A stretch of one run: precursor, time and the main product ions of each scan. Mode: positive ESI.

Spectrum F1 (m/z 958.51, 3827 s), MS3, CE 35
|m/e|height|
|-----|-----|
|555.885|91|
|564.326|139|
|594.572|36|
|681.724|113|
|704.583|58|
|732.469|744|
|750.615|44|
|785.549|558|
|801.517|477|
|810.567|319|
|828.696|64|
|829.452|1000|
|838.632|47|
|858.864|69|
|930.503|80|
|940.884|198|

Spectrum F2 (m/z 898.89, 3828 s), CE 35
|m/e|height|
|-----|-----|
|739.418|227|
|777.966|318|
|788.367|194|
|790.845|186|
|810.659|1000|
|811.624|330|
|835.693|176|
|837.748|183|
|861.924|314|
|863.418|299|
|864.838|665|
|869.450|281|
|874.657|175|
|878.584|262|
|881.045|662|
|881.993|296|
|882.764|354|
|886.788|254|

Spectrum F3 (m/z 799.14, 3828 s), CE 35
|m/e|height|
|-----|-----|
|405.856|316|
|550.380|566|
|713.429|353|
|722.360|330|
|739.650|362|
|745.774|1000|
|753.466|353|
|762.787|444|
|768.997|396|
|770.982|480|
|774.988|683|
|778.521|324|
|779.863|434|
|784.636|393|
|785.654|366|
|786.389|486|
|787.139|879|
|788.259|387|

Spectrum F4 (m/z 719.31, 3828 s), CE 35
|m/e|height|
|-----|-----|
|405.778|100|
|406.401|47|
|550.488|57|
|624.304|52|
|657.420|61|
|678.686|58|
|682.155|52|
|685.520|96|
|694.254|81|
|696.545|101|
|698.428|109|
|703.518|46|
|705.456|241|
|706.629|160|
|707.316|663|
|708.127|154|
|709.253|1000|
|710.265|145|

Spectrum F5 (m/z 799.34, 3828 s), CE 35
|m/e|height|
|-----|-----|
|406.008|684|
|724.848|290|
|729.931|281|
|734.826|297|
|739.922|335|
|745.887|296|
|755.859|321|
|760.100|409|
|767.782|316|
|768.798|328|
|770.432|367|
|779.734|538|
|781.554|1000|
|783.133|708|
|785.006|410|
|786.349|557|
|788.180|322|
|789.048|611|

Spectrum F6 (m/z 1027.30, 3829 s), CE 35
|m/e|height|
|-----|-----|
|810.569|353|
|811.653|243|
|835.505|309|
|917.257|211|
|923.565|231|
|945.960|326|
|960.543|218|
|962.376|416|
|971.405|257|
|983.066|253|
|994.550|375|
|1000.522|231|
|1001.454|609|
|1002.714|240|
|1003.859|222|
|1006.612|400|
|1008.903|1000|
|1011.596|250|

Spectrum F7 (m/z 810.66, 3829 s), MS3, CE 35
|m/e|height|
|-----|-----|
|488.124|160|
|499.340|345|
|516.365|605|
|517.213|235|
|520.632|149|
|535.331|147|
|541.350|152|
|591.656|128|
|634.696|298|
|651.550|396|
|662.456|249|
|663.175|145|
|664.212|210|
|679.654|629|
|697.529|1000|
|792.404|193|
|793.528|728|
|794.727|372|

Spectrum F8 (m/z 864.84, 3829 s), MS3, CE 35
|m/e|height|
|-----|-----|
|542.448|125|
|615.989|318|
|701.748|368|
|830.969|284|
|834.237|264|
|836.357|302|
|836.962|134|
|843.519|1000|
|844.762|59|
|847.316|51|

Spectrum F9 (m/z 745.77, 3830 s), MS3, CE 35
|m/e|height|
|-----|-----|
|216.042|59|
|405.892|263|
|486.314|165|
|596.557|467|
|660.176|80|
|682.495|263|
|720.836|366|
|731.390|1000|

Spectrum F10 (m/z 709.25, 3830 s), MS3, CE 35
|m/e|height|
|-----|-----|
|543.868|126|
|627.463|307|
|659.493|100|
|662.542|324|
|665.564|430|
|667.916|1000|
|668.944|227|
|677.624|261|

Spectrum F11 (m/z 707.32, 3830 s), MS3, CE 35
|m/e|height|
|-----|-----|
|213.307|39|
|455.411|56|
|472.469|100|
|517.899|87|
|521.422|45|
|588.583|76|
|601.392|242|
|628.949|126|
|649.053|273|
|655.647|279|
|664.952|350|
|667.592|40|
|670.365|149|
|684.297|27|
|688.337|73|
|690.330|465|
|694.512|1000|
|699.066|143|

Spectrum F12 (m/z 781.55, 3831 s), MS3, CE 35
|m/e|height|
|-----|-----|
|733.907|180|
|765.343|1000|

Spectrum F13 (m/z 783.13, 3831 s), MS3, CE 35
|m/e|height|
|-----|-----|
|358.707|332|
|698.743|855|
|712.786|1000|
|713.602|559|
|722.332|784|
|767.429|204|

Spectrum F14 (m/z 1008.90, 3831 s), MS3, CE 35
|m/e|height|
|-----|-----|
|393.072|203|
|607.191|149|
|636.655|132|
|684.497|495|
|784.533|72|
|788.272|264|
|812.628|78|
|837.654|298|
|857.839|76|
|859.681|338|
|915.350|317|
|924.084|398|
|966.173|396|
|980.876|1000|
|987.638|85|

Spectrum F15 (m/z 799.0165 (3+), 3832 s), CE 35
|m/e|height|
|-----|-----|
|781.449|187|
|784.980|189|
|785.864|190|
|788.153|147|
|810.375|244|
|811.408|160|
|870.584|257|
|881.216|217|
|883.092|508|
|884.240|167|
|890.731|179|
|892.964|470|
|908.966|499|
|911.624|1000|
|1941.241|158|
|1974.829|387|
|1979.064|205|
|1993.789|946|

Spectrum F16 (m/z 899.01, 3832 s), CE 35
|m/e|height|
|-----|-----|
|805.385|234|
|806.791|190|
|809.647|265|
|810.659|1000|
|811.583|500|
|821.381|190|
|835.091|321|
|835.958|283|
|857.823|295|
|864.710|481|
|865.430|254|
|869.433|259|
|874.814|276|
|878.625|287|
|881.212|271|
|882.577|484|
|885.280|369|
|887.847|260|

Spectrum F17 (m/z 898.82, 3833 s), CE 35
|m/e|height|
|-----|-----|
|746.155|193|
|770.493|196|
|803.424|263|
|806.586|231|
|810.564|1000|
|811.597|499|
|812.694|243|
|830.963|428|
|835.447|282|
|858.044|190|
|863.386|201|
|864.748|374|
|870.290|217|
|874.772|224|
|876.418|196|
|878.697|420|
|880.860|845|
|882.850|435|

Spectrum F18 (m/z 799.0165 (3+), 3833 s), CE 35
|m/e|height|
|-----|-----|
|710.273|71|
|864.440|84|
|878.651|115|
|883.009|193|
|893.288|225|
|906.368|145|
|911.582|329|
|1907.101|163|
|1917.462|102|
|1936.654|82|
|1942.651|290|
|1964.872|1000|
|1976.493|118|
|1980.578|322|
|1982.549|189|
|1994.696|377|
|1996.575|102|
|1998.528|281|

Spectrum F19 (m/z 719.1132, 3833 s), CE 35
|m/e|height|
|-----|-----|
|405.981|119|
|658.910|89|
|683.842|121|
|692.843|82|
|696.273|82|
|698.295|110|
|702.707|68|
|703.796|73|
|705.044|157|
|705.756|218|
|707.421|1000|
|708.830|239|
|709.476|824|

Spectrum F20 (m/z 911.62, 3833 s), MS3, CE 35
|m/e|height|
|-----|-----|
|264.487|210|
|596.363|76|
|658.933|156|
|667.688|88|
|728.922|200|
|759.921|136|
|761.935|319|
|778.746|221|
|791.013|812|
|804.734|396|
|807.270|565|
|835.575|422|
|879.058|210|
|883.827|628|
|890.269|1000|
|892.973|403|
|893.806|283|
|894.409|144|

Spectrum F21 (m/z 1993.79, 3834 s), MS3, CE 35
|m/e|height|
|-----|-----|
|1852.617|48|
|1875.390|42|
|1880.594|47|
|1906.831|67|
|1938.853|124|
|1943.447|120|
|1947.944|218|
|1952.133|147|
|1956.424|39|
|1962.654|44|
|1963.413|52|
|1971.235|92|
|1974.710|111|
|1977.082|247|
|1978.047|91|
|1980.634|144|
|1985.234|1000|
|1991.043|60|

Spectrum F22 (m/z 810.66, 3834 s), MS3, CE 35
|m/e|height|
|-----|-----|
|325.845|386|
|360.091|666|
|454.547|299|
|474.255|292|
|499.401|550|
|516.365|1000|
|534.350|500|
|550.529|475|
|634.352|533|
|635.186|540|
|662.554|483|
|697.434|826|
|698.596|615|
|747.512|400|
|785.734|797|
|792.592|296|
|793.807|489|
|794.576|608|

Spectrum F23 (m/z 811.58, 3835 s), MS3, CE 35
|m/e|height|
|-----|-----|
|500.282|263|
|516.403|245|
|517.313|836|
|620.679|455|
|652.534|538|
|663.190|254|
|697.576|573|
|699.739|298|
|714.779|1000|
|748.672|236|
|793.440|347|
|794.489|394|
|795.605|657|

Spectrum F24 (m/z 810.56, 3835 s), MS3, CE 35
|m/e|height|
|-----|-----|
|233.118|217|
|271.409|176|
|481.463|124|
|487.375|109|
|499.497|423|
|516.481|516|
|534.616|157|
|618.268|177|
|651.236|94|
|662.077|155|
|663.706|103|
|679.496|459|
|680.589|174|
|697.596|211|
|764.860|103|
|766.600|109|
|793.140|758|
|797.423|1000|

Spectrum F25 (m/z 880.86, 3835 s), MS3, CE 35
|m/e|height|
|-----|-----|
|287.405|136|
|306.080|111|
|347.096|184|
|634.600|237|
|651.594|174|
|701.922|356|
|706.833|1000|
|736.867|86|
|806.815|193|
|810.283|141|
|851.845|494|
|861.895|613|

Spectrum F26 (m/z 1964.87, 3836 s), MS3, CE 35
|m/e|height|
|-----|-----|
|1720.132|208|
|1824.734|81|
|1838.654|186|
|1864.045|192|
|1868.723|70|
|1878.616|85|
|1892.777|92|
|1911.933|103|
|1924.587|71|
|1927.054|800|
|1932.887|253|
|1942.827|60|
|1946.132|89|
|1947.362|210|
|1950.850|133|
|1952.663|184|
|1957.152|1000|
|1961.385|76|

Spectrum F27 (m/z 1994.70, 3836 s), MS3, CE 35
|m/e|height|
|-----|-----|
|1930.043|115|
|1936.591|1000|
|1939.019|125|
|1942.467|177|
|1949.319|166|
|1956.835|109|
|1958.531|366|
|1960.869|81|
|1967.108|264|
|1971.255|385|
|1972.153|82|
|1974.793|322|
|1975.991|157|
|1980.185|187|
|1985.915|239|
|1987.920|112|
|1989.217|85|
|1990.726|769|

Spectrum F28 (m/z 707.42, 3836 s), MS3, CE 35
|m/e|height|
|-----|-----|
|308.288|150|
|433.990|211|
|469.122|252|
|546.228|220|
|572.760|385|
|593.815|348|
|601.499|112|
|605.120|165|
|609.326|65|
|651.894|36|
|657.251|79|
|667.269|89|
|680.984|1000|
|684.298|156|
|691.799|396|
|693.897|389|
|696.217|273|

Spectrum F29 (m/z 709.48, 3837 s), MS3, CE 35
|m/e|height|
|-----|-----|
|442.149|37|
|457.088|234|
|573.218|271|
|576.549|472|
|577.765|158|
|592.272|202|
|592.901|191|
|603.161|309|
|616.194|302|
|616.990|424|
|663.232|438|
|680.521|74|
|684.593|205|
|691.943|520|
|692.607|853|
|693.249|182|
|696.359|1000|
|698.447|185|

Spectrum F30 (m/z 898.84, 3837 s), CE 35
|m/e|height|
|-----|-----|
|596.393|198|
|702.302|189|
|752.433|225|
|759.031|188|
|794.377|447|
|806.931|267|
|810.585|1000|
|811.515|492|
|814.652|252|
|818.532|404|
|834.412|264|
|848.409|281|
|863.117|287|
|864.699|675|
|869.326|317|
|874.697|625|
|880.692|807|
|882.961|834|

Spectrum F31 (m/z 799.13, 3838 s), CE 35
|m/e|height|
|-----|-----|
|406.169|219|
|550.420|205|
|701.255|200|
|713.616|375|
|726.066|224|
|739.319|934|
|745.463|237|
|762.112|573|
|765.229|248|
|768.760|520|
|771.589|512|
|774.692|349|
|779.289|340|
|781.509|1000|
|783.940|385|
|784.957|469|
|786.800|289|
|789.610|331|

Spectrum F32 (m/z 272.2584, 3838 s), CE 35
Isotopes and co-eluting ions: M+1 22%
|m/e|height|
|-----|-----|
|254.243|1000|

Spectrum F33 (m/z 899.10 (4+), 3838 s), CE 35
|m/e|height|
|-----|-----|
|810.488|478|
|811.572|235|
|862.277|162|
|864.804|198|
|883.208|194|
|923.445|232|
|952.360|244|
|960.381|266|
|987.804|152|
|994.318|159|
|1001.898|185|
|1006.641|244|
|1008.997|1000|
|1063.180|469|
|1073.081|254|
|1116.564|168|
|1981.611|227|
|1984.357|478|

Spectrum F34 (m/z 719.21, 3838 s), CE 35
|m/e|height|
|-----|-----|
|405.960|99|
|550.444|49|
|668.586|64|
|675.959|42|
|681.791|57|
|691.910|52|
|692.773|68|
|694.881|72|
|696.587|96|
|698.484|67|
|701.570|42|
|703.174|73|
|704.256|64|
|705.401|261|
|706.365|98|
|707.405|1000|
|709.185|991|
|710.414|75|

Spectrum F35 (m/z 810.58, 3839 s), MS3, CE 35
|m/e|height|
|-----|-----|
|260.207|176|
|262.287|131|
|321.151|129|
|461.277|117|
|499.320|191|
|516.515|1000|
|524.330|161|
|550.572|131|
|634.915|314|
|637.451|490|
|651.696|231|
|663.296|268|
|679.407|404|
|697.590|407|
|706.789|190|
|747.341|624|
|792.673|374|
|793.654|394|

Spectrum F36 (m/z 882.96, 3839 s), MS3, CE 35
|m/e|height|
|-----|-----|
|406.344|199|
|480.391|83|
|667.906|72|
|713.626|82|
|716.259|57|
|739.664|222|
|740.974|75|
|763.787|146|
|778.507|78|
|794.755|165|
|803.618|723|
|807.567|100|
|810.558|136|
|811.723|172|
|843.154|469|
|859.085|95|
|860.182|1000|
|873.804|92|

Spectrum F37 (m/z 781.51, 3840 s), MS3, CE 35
|m/e|height|
|-----|-----|
|253.092|236|
|390.328|93|
|631.418|111|
|692.930|334|
|709.339|1000|
|729.769|451|
|759.747|420|
|760.577|194|
|765.776|321|

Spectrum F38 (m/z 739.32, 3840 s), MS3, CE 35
|m/e|height|
|-----|-----|
|426.366|581|
|442.347|1000|
|650.973|936|

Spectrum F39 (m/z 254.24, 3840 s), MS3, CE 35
|m/e|height|
|-----|-----|
|81.275|23|
|93.013|54|
|95.117|33|
|106.958|29|
|109.070|61|
|121.081|84|
|123.113|26|
|135.151|44|
|162.982|40|
|177.284|21|
|183.047|221|
|187.191|21|
|219.295|90|
|224.243|678|
|226.200|31|
|236.256|1000|
|237.157|308|

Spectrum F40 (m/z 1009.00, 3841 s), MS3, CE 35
|m/e|height|
|-----|-----|
|434.314|295|
|568.618|284|
|711.820|343|
|740.231|507|
|810.617|333|
|811.713|353|
|837.742|284|
|869.448|301|
|877.360|323|
|893.622|477|
|900.294|373|
|911.063|461|
|956.761|338|
|962.732|653|
|978.334|275|
|986.022|1000|
|992.885|792|
|998.044|519|

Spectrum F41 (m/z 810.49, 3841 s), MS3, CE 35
|m/e|height|
|-----|-----|
|261.270|211|
|357.370|217|
|474.320|200|
|500.311|200|
|516.692|609|
|517.540|452|
|550.857|628|
|563.445|453|
|651.305|165|
|662.495|808|
|679.651|269|
|697.592|746|
|714.747|183|
|758.430|183|
|788.302|1000|
|792.485|267|
|793.488|658|
|794.730|362|

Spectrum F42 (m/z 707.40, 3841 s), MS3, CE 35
|m/e|height|
|-----|-----|
|441.081|291|
|627.854|82|
|668.888|68|
|683.730|1000|
|684.719|214|
|696.060|382|

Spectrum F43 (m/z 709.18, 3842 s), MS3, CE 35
|m/e|height|
|-----|-----|
|249.120|148|
|294.073|186|
|354.100|138|
|461.512|186|
|588.635|365|
|596.553|156|
|639.373|171|
|655.121|833|
|661.799|408|
|667.568|199|
|673.906|197|
|683.885|1000|
|690.680|267|
|692.665|354|
|693.670|604|
|695.678|139|
|698.179|656|
|699.362|149|

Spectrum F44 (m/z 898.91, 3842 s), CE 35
|m/e|height|
|-----|-----|
|739.461|318|
|765.451|232|
|770.418|405|
|810.658|1000|
|811.545|615|
|830.606|229|
|835.312|391|
|843.593|276|
|848.699|450|
|860.642|300|
|864.701|944|
|866.486|374|
|867.885|238|
|869.840|317|
|874.890|382|
|880.366|255|
|881.135|542|
|883.296|303|

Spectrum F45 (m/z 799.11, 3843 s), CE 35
|m/e|height|
|-----|-----|
|405.818|343|
|701.541|265|
|713.480|277|
|739.094|271|
|745.322|593|
|755.684|710|
|760.276|322|
|763.574|273|
|770.805|355|
|771.490|409|
|776.753|424|
|779.348|387|
|780.064|287|
|781.630|814|
|783.673|748|
|785.372|1000|
|786.654|581|
|787.731|522|

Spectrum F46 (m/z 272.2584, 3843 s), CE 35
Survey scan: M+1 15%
|m/e|height|
|-----|-----|
|254.232|1000|

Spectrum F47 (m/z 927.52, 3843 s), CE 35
|m/e|height|
|-----|-----|
|810.567|338|
|814.639|302|
|818.877|242|
|839.934|197|
|847.742|171|
|878.603|242|
|880.417|310|
|881.392|249|
|882.771|168|
|888.657|178|
|890.340|267|
|892.236|302|
|895.434|220|
|903.152|1000|
|907.552|213|
|908.433|304|
|909.235|345|
|911.163|291|

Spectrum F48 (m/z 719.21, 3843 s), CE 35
|m/e|height|
|-----|-----|
|405.662|77|
|526.499|155|
|550.608|56|
|643.909|97|
|668.304|98|
|680.838|54|
|691.301|90|
|692.013|65|
|693.010|126|
|694.297|104|
|696.393|91|
|702.747|85|
|704.353|210|
|705.345|616|
|706.849|663|
|707.548|927|
|709.266|1000|
|710.141|114|

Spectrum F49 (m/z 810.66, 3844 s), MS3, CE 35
|m/e|height|
|-----|-----|
|256.322|83|
|360.263|108|
|516.421|387|
|517.189|137|
|550.575|99|
|575.302|62|
|634.753|102|
|662.551|194|
|663.367|117|
|679.598|193|
|697.499|1000|
|698.739|56|
|723.607|71|
|739.103|72|
|776.536|130|
|788.832|236|
|792.663|246|
|793.632|323|

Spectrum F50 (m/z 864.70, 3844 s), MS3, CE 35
|m/e|height|
|-----|-----|
|334.035|126|
|701.936|615|
|764.051|571|
|808.510|348|
|810.446|174|
|835.340|250|
|840.637|798|
|843.590|1000|

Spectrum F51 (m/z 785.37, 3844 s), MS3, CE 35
|m/e|height|
|-----|-----|
|401.860|248|
|509.435|145|
|613.524|176|
|616.031|341|
|658.418|574|
|734.934|498|
|743.755|443|
|752.810|1000|
|759.417|428|

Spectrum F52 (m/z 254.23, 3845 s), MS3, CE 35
|m/e|height|
|-----|-----|
|93.071|78|
|95.003|54|
|107.050|33|
|109.074|121|
|111.180|30|
|120.973|90|
|135.259|77|
|149.329|25|
|165.133|73|
|170.520|27|
|182.445|73|
|183.083|212|
|208.301|44|
|219.288|64|
|224.260|526|
|226.375|26|
|236.223|1000|
|237.006|237|

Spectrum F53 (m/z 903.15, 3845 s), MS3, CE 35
|m/e|height|
|-----|-----|
|315.146|27|
|735.048|69|
|835.535|199|
|859.058|170|
|878.522|39|
|881.835|1000|
|882.943|52|
|894.457|119|

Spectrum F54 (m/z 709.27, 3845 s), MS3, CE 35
|m/e|height|
|-----|-----|
|350.518|172|
|639.526|144|
|659.923|1000|
|667.696|245|
|670.913|532|
|689.456|722|
|696.535|553|

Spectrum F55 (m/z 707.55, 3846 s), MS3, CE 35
|m/e|height|
|-----|-----|
|257.542|71|
|520.115|73|
|524.213|539|
|535.558|227|
|588.509|820|
|599.932|96|
|627.732|845|
|642.993|854|
|658.784|1000|
|665.062|469|
|667.954|916|
|673.368|604|
|690.206|429|
|692.310|839|
|696.088|325|
|699.810|192|

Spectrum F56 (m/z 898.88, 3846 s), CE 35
|m/e|height|
|-----|-----|
|714.454|157|
|806.950|192|
|810.568|1000|
|811.654|500|
|818.699|158|
|820.965|206|
|830.750|263|
|835.037|204|
|855.062|188|
|857.958|189|
|859.489|355|
|863.107|193|
|864.707|415|
|869.618|233|
|874.965|248|
|875.992|209|
|881.529|269|
|883.130|398|

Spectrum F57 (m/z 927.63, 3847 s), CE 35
|m/e|height|
|-----|-----|
|735.762|297|
|790.202|302|
|810.638|693|
|811.598|351|
|818.738|375|
|826.933|335|
|857.094|321|
|879.076|367|
|880.278|534|
|881.371|1000|
|883.019|307|
|891.065|284|
|892.034|426|
|893.200|289|
|902.694|325|
|903.518|367|
|909.002|462|
|913.944|580|

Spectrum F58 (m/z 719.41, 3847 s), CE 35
|m/e|height|
|-----|-----|
|406.002|137|
|550.516|55|
|673.480|56|
|683.920|85|
|691.746|125|
|692.837|64|
|694.204|62|
|696.447|124|
|704.231|182|
|705.405|167|
|706.578|158|
|707.540|1000|
|709.322|883|
|710.567|58|

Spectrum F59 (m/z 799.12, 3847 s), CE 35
|m/e|height|
|-----|-----|
|405.754|509|
|550.495|250|
|667.685|417|
|691.662|348|
|712.975|408|
|723.708|396|
|733.440|281|
|736.177|254|
|739.215|714|
|745.205|361|
|769.684|381|
|778.458|468|
|779.494|674|
|783.389|1000|
|784.763|649|
|788.079|370|
|789.176|248|
|790.515|576|

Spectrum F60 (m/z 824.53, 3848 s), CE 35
|m/e|height|
|-----|-----|
|405.856|179|
|745.388|164|
|752.621|231|
|755.611|251|
|773.037|184|
|778.875|120|
|794.132|142|
|796.495|188|
|797.785|235|
|799.879|172|
|803.423|259|
|804.673|149|
|805.365|343|
|807.919|179|
|809.171|265|
|810.353|1000|
|811.778|556|
|812.526|199|

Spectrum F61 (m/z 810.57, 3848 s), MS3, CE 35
|m/e|height|
|-----|-----|
|261.072|536|
|358.301|356|
|360.217|364|
|454.636|610|
|482.187|480|
|516.453|491|
|525.154|331|
|533.285|510|
|635.307|364|
|662.402|950|
|679.404|562|
|697.704|1000|
|698.628|364|
|758.486|454|
|782.288|752|
|788.464|674|
|792.787|439|
|793.741|730|

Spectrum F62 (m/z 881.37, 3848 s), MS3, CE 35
|m/e|height|
|-----|-----|
|460.003|215|
|546.932|89|
|775.138|285|
|801.305|139|
|802.519|327|
|820.586|171|
|857.385|1000|

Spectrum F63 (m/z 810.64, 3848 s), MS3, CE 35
|m/e|height|
|-----|-----|
|260.280|198|
|260.958|354|
|473.483|226|
|488.493|223|
|516.362|793|
|517.437|189|
|651.604|389|
|652.570|428|
|662.613|643|
|677.349|174|
|679.479|435|
|680.521|321|
|697.564|1000|
|748.657|221|
|770.468|182|
|776.563|185|
|792.597|296|
|793.678|378|

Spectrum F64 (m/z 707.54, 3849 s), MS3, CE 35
|m/e|height|
|-----|-----|
|522.283|201|
|526.224|233|
|550.194|218|
|587.808|255|
|616.408|203|
|625.557|309|
|630.142|197|
|637.093|206|
|662.011|254|
|677.449|308|
|681.825|877|
|683.889|226|
|689.889|219|
|690.703|269|
|691.569|1000|
|692.482|615|
|694.408|821|
|695.609|480|

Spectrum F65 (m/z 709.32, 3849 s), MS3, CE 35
|m/e|height|
|-----|-----|
|224.321|198|
|345.551|124|
|434.440|287|
|442.493|286|
|588.212|157|
|595.184|964|
|622.352|243|
|641.420|322|
|647.162|242|
|658.583|173|
|665.160|165|
|667.501|468|
|670.552|277|
|684.325|896|
|687.450|824|
|692.739|176|
|694.689|1000|
|698.051|983|

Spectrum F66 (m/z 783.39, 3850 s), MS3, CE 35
|m/e|height|
|-----|-----|
|221.292|100|
|459.516|108|
|619.452|245|
|726.274|372|
|734.106|1000|
|753.383|667|
|756.552|124|
|759.626|206|
|765.180|83|
|769.117|69|

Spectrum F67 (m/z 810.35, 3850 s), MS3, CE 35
|m/e|height|
|-----|-----|
|232.557|121|
|320.104|127|
|354.144|60|
|359.996|274|
|402.260|76|
|499.683|120|
|500.471|99|
|516.534|282|
|533.521|70|
|630.344|442|
|637.436|280|
|662.773|219|
|681.000|230|
|697.550|93|
|716.398|82|
|755.921|1000|
|764.197|147|
|793.506|194|

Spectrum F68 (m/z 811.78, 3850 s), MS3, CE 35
|m/e|height|
|-----|-----|
|516.478|336|
|517.523|614|
|566.087|249|
|635.536|172|
|663.391|404|
|664.341|237|
|669.760|211|
|679.581|348|
|680.646|171|
|681.650|403|
|696.205|147|
|698.316|959|
|772.826|580|
|779.704|453|
|783.768|1000|
|789.617|522|
|793.442|375|
|794.713|581|

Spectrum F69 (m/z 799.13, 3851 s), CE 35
|m/e|height|
|-----|-----|
|406.070|741|
|550.554|383|
|701.581|378|
|713.438|522|
|743.097|333|
|765.261|331|
|767.141|358|
|768.735|661|
|771.192|549|
|774.547|347|
|777.161|357|
|778.390|343|
|779.455|1000|
|781.726|687|
|782.397|409|
|783.429|612|
|785.065|309|
|788.041|661|

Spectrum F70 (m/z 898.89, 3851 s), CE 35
|m/e|height|
|-----|-----|
|803.530|161|
|809.714|228|
|810.546|1000|
|811.579|335|
|830.579|175|
|831.371|281|
|834.953|305|
|837.401|169|
|839.130|136|
|858.319|169|
|862.079|133|
|863.009|228|
|864.985|265|
|869.360|224|
|870.041|152|
|877.136|233|
|878.484|509|
|880.958|145|

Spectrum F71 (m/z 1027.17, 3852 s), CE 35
|m/e|height|
|-----|-----|
|810.495|488|
|811.616|289|
|923.707|368|
|960.842|246|
|962.425|299|
|971.456|211|
|982.355|209|
|985.451|250|
|987.846|225|
|991.604|247|
|992.639|340|
|993.955|216|
|994.802|217|
|1001.526|554|
|1002.172|316|
|1006.248|313|
|1009.051|1000|
|1011.598|313|

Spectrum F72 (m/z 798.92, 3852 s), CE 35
|m/e|height|
|-----|-----|
|405.840|564|
|550.421|215|
|667.703|290|
|729.366|209|
|737.652|256|
|752.786|356|
|755.745|241|
|759.993|287|
|765.738|312|
|768.799|520|
|771.180|616|
|774.437|336|
|778.061|330|
|779.004|568|
|781.283|560|
|783.513|1000|
|784.579|319|
|788.124|467|

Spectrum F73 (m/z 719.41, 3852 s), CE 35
|m/e|height|
|-----|-----|
|405.820|69|
|526.634|32|
|550.507|37|
|658.826|33|
|673.083|34|
|676.148|40|
|681.919|36|
|691.769|80|
|692.632|64|
|694.251|166|
|696.493|93|
|699.433|32|
|704.185|125|
|705.302|180|
|706.427|135|
|707.469|1000|
|709.316|742|
|710.548|43|

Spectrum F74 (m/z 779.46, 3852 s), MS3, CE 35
|m/e|height|
|-----|-----|
|371.405|440|
|395.193|420|
|518.988|231|
|628.511|516|
|761.980|1000|

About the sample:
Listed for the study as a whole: food metagenome, blank sample
MS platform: LTQ-FT (Thermo Fisher Scientific)
This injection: organism: food metagenome; food: Cheese (Parmesan)
Data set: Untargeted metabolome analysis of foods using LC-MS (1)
